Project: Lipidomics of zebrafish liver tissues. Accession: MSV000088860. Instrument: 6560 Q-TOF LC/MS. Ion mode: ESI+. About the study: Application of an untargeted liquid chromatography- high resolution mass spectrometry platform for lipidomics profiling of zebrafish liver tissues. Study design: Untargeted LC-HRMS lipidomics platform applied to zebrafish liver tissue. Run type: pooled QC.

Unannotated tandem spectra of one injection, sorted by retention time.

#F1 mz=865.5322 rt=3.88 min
785.5682 ... 999; 767.5601 ... 156; 380.1225 ... 148; 219.0960 ... 129; 786.5679 ... 102
184.0699 ... 80; 509.2594 ... 42

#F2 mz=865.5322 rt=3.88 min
785.5688 ... 999; 865.5225 ... 134; 786.5707 ... 125; 292.1987 ... 74; 768.5610 ... 56
441.1746 ... 51

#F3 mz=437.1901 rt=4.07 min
355.1812 ... 999; 404.2705 ... 648; 273.1778 ... 451; 104.9921 ... 215; 214.1432 ... 180
164.1115 ... 138; 169.0869 ... 84

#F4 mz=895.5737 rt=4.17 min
546.3551 ... 999; 104.1062 ... 360; 465.2348 ... 112; 547.0856 ... 92; 103.0125 ... 59
573.4119 ... 42

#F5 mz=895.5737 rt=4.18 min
546.3536 ... 999; 465.2359 ... 471; 184.0714 ... 186; 104.1073 ... 162

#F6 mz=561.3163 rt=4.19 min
104.1051 ... 999; 503.2529 ... 340; 311.2920 ... 119; 86.0969 ... 90

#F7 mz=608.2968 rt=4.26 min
309.2796 ... 999; 526.2858 ... 248; 465.2363 ... 228; 255.1553 ... 169; 310.2781 ... 88
529.8864 ... 76; 530.8892 ... 65; 117.0856 ... 63; 467.3360 ... 61; 281.1403 ... 50
352.1840 ... 43

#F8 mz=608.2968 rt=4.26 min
309.2789 ... 999; 526.2850 ... 739; 550.3931 ... 397; 465.2399 ... 354; 531.0981 ... 309
591.4427 ... 301; 454.1097 ... 246; 511.1983 ... 207; 547.3475 ... 199; 551.3867 ... 174
220.9571 ... 172; 527.2882 ... 140; 110.0571 ... 126; 548.2601 ... 120; 592.4469 ... 117
527.1774 ... 53

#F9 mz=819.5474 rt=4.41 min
739.5862 ... 999; 740.5857 ... 174; 721.5692 ... 162; 203.0659 ... 149; 663.5610 ... 131
441.2699 ... 123; 737.3923 ... 94; 760.3768 ... 73; 479.2924 ... 50

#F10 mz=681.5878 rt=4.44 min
325.2097 ... 999; 153.1256 ... 661; 663.5632 ... 642; 621.3922 ... 637; 81.0698 ... 437
97.0625 ... 350; 89.0580 ... 311; 213.1572 ... 226; 123.1144 ... 216; 664.5823 ... 214
611.3270 ... 213; 133.0670 ... 181; 431.2784 ... 136; 367.2477 ... 55

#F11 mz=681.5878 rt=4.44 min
325.2101 ... 999; 539.1453 ... 381; 205.1046 ... 293; 381.3167 ... 216; 104.9918 ... 162
390.2296 ... 144; 280.2363 ... 111; 326.2195 ... 104; 663.5784 ... 82; 325.8347 ... 73

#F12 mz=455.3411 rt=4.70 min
185.0783 ... 999; 269.1425 ... 166

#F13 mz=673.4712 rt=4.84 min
673.4656 ... 999; 484.3696 ... 241; 381.1944 ... 195; 347.3401 ... 90; 592.1666 ... 88
228.1372 ... 52

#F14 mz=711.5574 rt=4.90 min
353.2460 ... 999; 362.1277 ... 211; 69.0455 ... 184; 327.2290 ... 119; 592.3315 ... 116
629.3350 ... 109

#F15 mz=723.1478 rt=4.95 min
723.1426 ... 999; 69.0691 ... 456; 338.8179 ... 186; 287.1456 ... 173; 556.1488 ... 141
70.0667 ... 130; 691.4622 ... 78; 249.1509 ... 47

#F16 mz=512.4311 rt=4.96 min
330.2445 ... 999; 175.1139 ... 832; 471.2491 ... 554; 327.1989 ... 282; 365.2724 ... 241

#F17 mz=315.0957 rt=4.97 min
147.0239 ... 999

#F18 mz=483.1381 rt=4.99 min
483.1339 ... 999; 77.0377 ... 480; 283.1772 ... 418; 327.2046 ... 305; 221.1407 ... 198
227.0840 ... 133; 134.0878 ... 81

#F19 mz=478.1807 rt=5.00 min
355.0681 ... 999; 281.0494 ... 504; 266.9987 ... 260; 73.0466 ... 251; 251.1654 ... 184
221.0820 ... 174; 95.0863 ... 139; 173.0945 ... 127; 223.0622 ... 109; 356.0719 ... 90
267.2863 ... 70; 359.3344 ... 61

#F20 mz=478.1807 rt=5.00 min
355.0672 ... 999; 223.0645 ... 755; 371.1016 ... 539; 297.0819 ... 460; 281.0500 ... 441
87.0450 ... 388; 221.0812 ... 244; 282.0505 ... 166; 104.9914 ... 136; 209.1173 ... 112
356.0720 ... 84; 235.1291 ... 77; 173.0986 ... 67; 397.2002 ... 58; 307.7964 ... 51
329.2575 ... 48

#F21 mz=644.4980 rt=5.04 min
644.4948 ... 999; 121.1021 ... 721; 189.1653 ... 353; 372.2115 ... 315; 459.2746 ... 312
362.1917 ... 307; 185.1308 ... 282; 585.3540 ... 268; 455.3574 ... 250; 119.0829 ... 183

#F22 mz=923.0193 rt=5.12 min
923.0096 ... 999; 645.4907 ... 444; 135.1010 ... 125; 775.5464 ... 60; 581.3238 ... 58
646.4930 ... 54; 383.2166 ... 43; 914.4925 ... 43

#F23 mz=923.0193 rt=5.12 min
923.0111 ... 999; 645.4914 ... 249; 646.4926 ... 235; 145.1218 ... 93; 95.0090 ... 80
311.2310 ... 78; 830.7891 ... 55; 415.2246 ... 52; 79.0548 ... 39

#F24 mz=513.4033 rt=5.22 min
513.4083 ... 999; 143.0180 ... 701; 233.1529 ... 473; 496.3982 ... 466; 441.2914 ... 429
488.7470 ... 353; 329.2129 ... 327; 115.0206 ... 193

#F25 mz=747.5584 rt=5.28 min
441.2990 ... 999; 89.0566 ... 444; 329.2450 ... 432; 411.2448 ... 255; 575.4118 ... 190
510.4138 ... 122; 633.5099 ... 111; 347.1498 ... 111; 401.1764 ... 100; 330.2509 ... 86
713.4025 ... 50; 649.5184 ... 47

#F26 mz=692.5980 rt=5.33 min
355.2589 ... 999; 461.3263 ... 107; 578.5244 ... 99; 209.0830 ... 60; 275.1985 ... 56

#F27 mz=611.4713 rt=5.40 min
281.0466 ... 999; 355.0655 ... 812; 223.0595 ... 429; 207.0276 ... 133; 297.0771 ... 100
266.9930 ... 66; 73.0443 ... 60; 341.0114 ... 40

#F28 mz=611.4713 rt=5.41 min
297.0783 ... 999; 355.0656 ... 835; 281.0467 ... 565; 223.0580 ... 456; 371.0935 ... 94
505.0802 ... 49; 415.0302 ... 47

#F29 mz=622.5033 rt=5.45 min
339.2863 ... 999; 95.0822 ... 287; 67.0523 ... 274; 69.0676 ... 265; 81.0676 ... 236
135.1143 ... 190; 93.0672 ... 182; 159.1140 ... 179; 121.0984 ... 153; 83.0830 ... 145
131.0833 ... 144; 79.0523 ... 96; 97.0995 ... 95; 201.1606 ... 94; 337.2694 ... 91
147.1143 ... 89; 247.2395 ... 78; 119.0809 ... 70; 91.0505 ... 64; 151.1463 ... 62
117.0679 ... 56; 187.1444 ... 49

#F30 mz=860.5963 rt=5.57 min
600.5094 ... 999; 802.5397 ... 888; 184.0745 ... 380; 313.2751 ... 327; 242.2004 ... 201
677.4529 ... 194; 269.2252 ... 163; 803.5383 ... 156; 599.5093 ... 150; 270.2332 ... 134
131.0839 ... 119; 251.1613 ... 104; 86.0959 ... 95; 801.4896 ... 94; 803.5955 ... 89
578.5094 ... 80; 800.4556 ... 58

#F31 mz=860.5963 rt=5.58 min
802.5336 ... 999; 600.5063 ... 980; 599.5098 ... 404; 803.5380 ... 318; 98.9867 ... 279
314.2769 ... 237; 184.0714 ... 209; 204.1832 ... 96; 245.2306 ... 92; 601.5023 ... 80
825.4109 ... 73; 675.5373 ... 65; 343.2542 ... 63; 184.0469 ... 44

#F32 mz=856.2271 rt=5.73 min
184.0720 ... 999; 185.0755 ... 340; 104.1073 ... 127; 447.1263 ... 111; 186.0806 ... 90
373.1013 ... 83; 344.0164 ... 77; 207.9997 ... 57; 256.2328 ... 52; 370.3475 ... 51
430.0769 ... 47; 151.0381 ... 46; 240.0951 ... 42; 166.0604 ... 40

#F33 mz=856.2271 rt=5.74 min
184.0716 ... 999; 480.3014 ... 601; 298.0769 ... 508; 373.0993 ... 290; 186.0776 ... 277
375.0949 ... 227; 86.0941 ... 204; 797.4711 ... 186; 753.5345 ... 186; 357.0692 ... 164
185.0764 ... 138

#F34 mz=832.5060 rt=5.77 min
184.0752 ... 999; 207.9991 ... 580; 186.0776 ... 319; 691.4750 ... 277; 185.0800 ... 224
164.0101 ... 158; 95.0856 ... 157; 147.0809 ... 154; 647.5042 ... 150; 692.4744 ... 134
505.2213 ... 127; 789.4487 ... 123; 120.9663 ... 116; 772.6915 ... 92; 745.4826 ... 88
385.2763 ... 85; 283.0152 ... 76; 730.5289 ... 73; 456.2616 ... 68; 548.3504 ... 65
79.0559 ... 61; 625.5165 ... 58

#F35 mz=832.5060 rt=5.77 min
832.4967 ... 999; 184.0726 ... 216; 108.0180 ... 128; 617.4122 ... 106; 207.9990 ... 101
829.4902 ... 77; 750.4948 ... 72; 691.4636 ... 62; 186.0795 ... 44

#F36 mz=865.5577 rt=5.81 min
184.0757 ... 999; 86.0951 ... 317; 855.4760 ... 124; 147.0169 ... 122; 852.5237 ... 102
784.5246 ... 90; 807.4379 ... 73; 556.3330 ... 65; 827.5389 ... 49

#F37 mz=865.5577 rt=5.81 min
184.0738 ... 999; 807.5712 ... 169; 865.5564 ... 110; 832.5962 ... 104; 386.1193 ... 65

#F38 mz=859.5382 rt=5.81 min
859.5320 ... 999; 283.0203 ... 438; 207.9995 ... 424; 674.5208 ... 222; 184.0748 ... 203
577.5193 ... 90; 599.4931 ... 64; 773.4941 ... 62; 120.9667 ... 54; 675.5318 ... 51
185.0762 ... 47; 653.5463 ... 41; 778.5197 ... 41; 87.0998 ... 40; 673.5126 ... 39
617.5114 ... 39; 208.9921 ... 30; 265.0124 ... 26; 652.5411 ... 21; 577.6144 ... 19
578.5159 ... 19

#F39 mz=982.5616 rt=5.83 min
900.5504 ... 999; 982.5564 ... 463; 841.4798 ... 405; 901.5473 ... 404; 521.3773 ... 263
310.2845 ... 220; 842.4738 ... 113; 965.7740 ... 99

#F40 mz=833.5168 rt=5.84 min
184.0743 ... 999; 649.5189 ... 120; 264.2667 ... 98; 816.4828 ... 70; 783.4633 ... 69
185.0734 ... 69; 207.9963 ... 53; 236.2386 ... 45; 492.4782 ... 42

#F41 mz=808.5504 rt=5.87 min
184.0725 ... 999; 623.5024 ... 935; 463.2816 ... 336; 186.0760 ... 263; 651.5394 ... 192
185.0764 ... 143; 624.5062 ... 133; 607.4084 ... 104; 345.2861 ... 76; 522.3500 ... 68
790.5370 ... 49

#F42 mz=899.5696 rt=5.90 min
841.4775 ... 999; 639.5461 ... 986; 146.9763 ... 651; 640.5283 ... 482; 341.3038 ... 392
717.4786 ... 313

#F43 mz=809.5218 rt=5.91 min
624.5037 ... 999; 184.0732 ... 959; 625.5147 ... 504; 155.0089 ... 404; 668.5229 ... 394
85.1018 ... 374; 279.0914 ... 329; 809.5157 ... 263; 623.4974 ... 251; 482.3539 ... 154

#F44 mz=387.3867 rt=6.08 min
296.3318 ... 999; 91.0551 ... 822; 65.0373 ... 124

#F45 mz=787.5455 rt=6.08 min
647.5030 ... 999; 603.5336 ... 104; 123.1164 ... 43

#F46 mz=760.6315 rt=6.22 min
184.0786 ... 999; 185.0815 ... 287; 760.6238 ... 79; 701.5584 ... 74; 105.0747 ... 56
186.0803 ... 56; 86.0994 ... 55

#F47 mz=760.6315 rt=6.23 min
184.0779 ... 999; 185.0825 ... 371; 186.0829 ... 64; 371.1016 ... 53; 166.0637 ... 44
86.1032 ... 43

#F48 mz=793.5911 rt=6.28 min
184.0748 ... 999; 652.5270 ... 359; 793.5958 ... 160; 653.5372 ... 151; 780.5516 ... 126
265.2496 ... 114; 185.0752 ... 114; 110.1067 ... 99; 186.0806 ... 88; 721.4726 ... 85
86.0952 ... 76; 734.4771 ... 73; 650.5170 ... 69; 651.5293 ... 65; 781.5510 ... 49
598.4800 ... 49; 624.5213 ... 46

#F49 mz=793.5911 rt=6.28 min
793.5886 ... 999; 184.0756 ... 889; 652.5303 ... 316; 117.0729 ... 157; 355.2815 ... 131
651.5231 ... 77; 650.5208 ... 56; 623.1343 ... 44

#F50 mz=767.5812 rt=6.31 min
626.5229 ... 999; 184.0729 ... 198; 625.5131 ... 118; 627.5284 ... 105; 269.2289 ... 53
313.2733 ... 52; 356.2902 ... 41

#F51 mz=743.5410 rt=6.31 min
184.0747 ... 999; 560.4720 ... 261; 185.0756 ... 206; 602.5111 ... 184; 684.4567 ... 177
71.0750 ... 115; 146.9852 ... 95; 314.2830 ... 90; 240.2361 ... 80

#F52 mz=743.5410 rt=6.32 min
184.0744 ... 999; 602.5070 ... 161; 603.5264 ... 86; 600.5009 ... 83; 186.0838 ... 78

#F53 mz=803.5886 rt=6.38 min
663.5339 ... 999; 184.0717 ... 572; 123.1156 ... 400; 776.5927 ... 331; 649.5128 ... 265
716.5213 ... 258; 186.0789 ... 217; 775.5991 ... 186; 620.5045 ... 185; 599.4983 ... 177
119.0855 ... 154; 746.5694 ... 151; 619.5632 ... 137; 621.4856 ... 123; 97.0627 ... 111
673.1071 ... 73; 771.4899 ... 49

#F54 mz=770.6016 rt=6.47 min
184.0738 ... 999; 83.0867 ... 230; 86.0960 ... 222; 770.5914 ... 199; 627.5244 ... 161
757.5574 ... 149; 361.2671 ... 133; 628.5343 ... 120; 629.5369 ... 99; 758.5538 ... 93
724.4985 ... 77; 269.1312 ... 69; 760.5849 ... 46

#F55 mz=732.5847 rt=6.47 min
184.0747 ... 999; 97.0640 ... 65; 489.4043 ... 60; 449.2836 ... 48

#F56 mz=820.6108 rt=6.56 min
820.6178 ... 999; 679.5583 ... 433; 184.0733 ... 417; 762.5979 ... 329; 783.5712 ... 150
798.4983 ... 56; 98.9831 ... 43; 678.5438 ... 34

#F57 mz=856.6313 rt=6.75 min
184.0719 ... 999; 856.6364 ... 499; 797.5430 ... 90; 798.5472 ... 53; 798.5051 ... 52
98.9864 ... 49; 673.5198 ... 44

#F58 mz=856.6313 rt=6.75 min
856.6264 ... 999; 184.0755 ... 621; 694.6362 ... 98

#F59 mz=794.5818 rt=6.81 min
794.5781 ... 999; 653.5512 ... 939; 654.5495 ... 234; 469.2705 ... 131; 184.0749 ... 92
602.5775 ... 87; 521.4554 ... 78; 496.3919 ... 77; 230.2496 ... 71; 86.0976 ... 58
595.4727 ... 57; 632.5905 ... 54; 614.5886 ... 49; 735.5342 ... 48; 611.4797 ... 39

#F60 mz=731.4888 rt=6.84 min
419.2340 ... 999; 379.1507 ... 679; 731.4850 ... 558; 70.9944 ... 511; 475.2968 ... 387
451.1613 ... 208; 546.2864 ... 136; 676.4331 ... 112; 363.1680 ... 101; 675.4218 ... 96
364.1722 ... 87; 489.2222 ... 73; 447.2107 ... 63; 563.2828 ... 61; 375.1730 ... 60
184.0738 ... 54

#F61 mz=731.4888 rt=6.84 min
731.4847 ... 999; 379.1480 ... 181; 419.2370 ... 152; 475.2979 ... 125; 184.0711 ... 123
675.4244 ... 100; 455.2371 ... 57; 435.2076 ... 51; 386.2711 ... 47; 696.5582 ... 43
507.2249 ... 37; 633.5743 ... 32; 621.4701 ... 31; 379.2696 ... 27

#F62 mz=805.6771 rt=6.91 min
184.0744 ... 999; 805.6776 ... 108; 186.0775 ... 67; 449.2896 ... 57; 386.2784 ... 48
83.0851 ... 48; 385.2771 ... 44; 665.5879 ... 41

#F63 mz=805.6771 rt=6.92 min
805.6725 ... 999; 184.0746 ... 821; 386.2778 ... 175; 185.0766 ... 151; 420.3284 ... 103
257.2336 ... 97; 421.3296 ... 89; 626.5917 ... 55; 665.5677 ... 53; 385.2693 ... 41
787.2776 ... 40
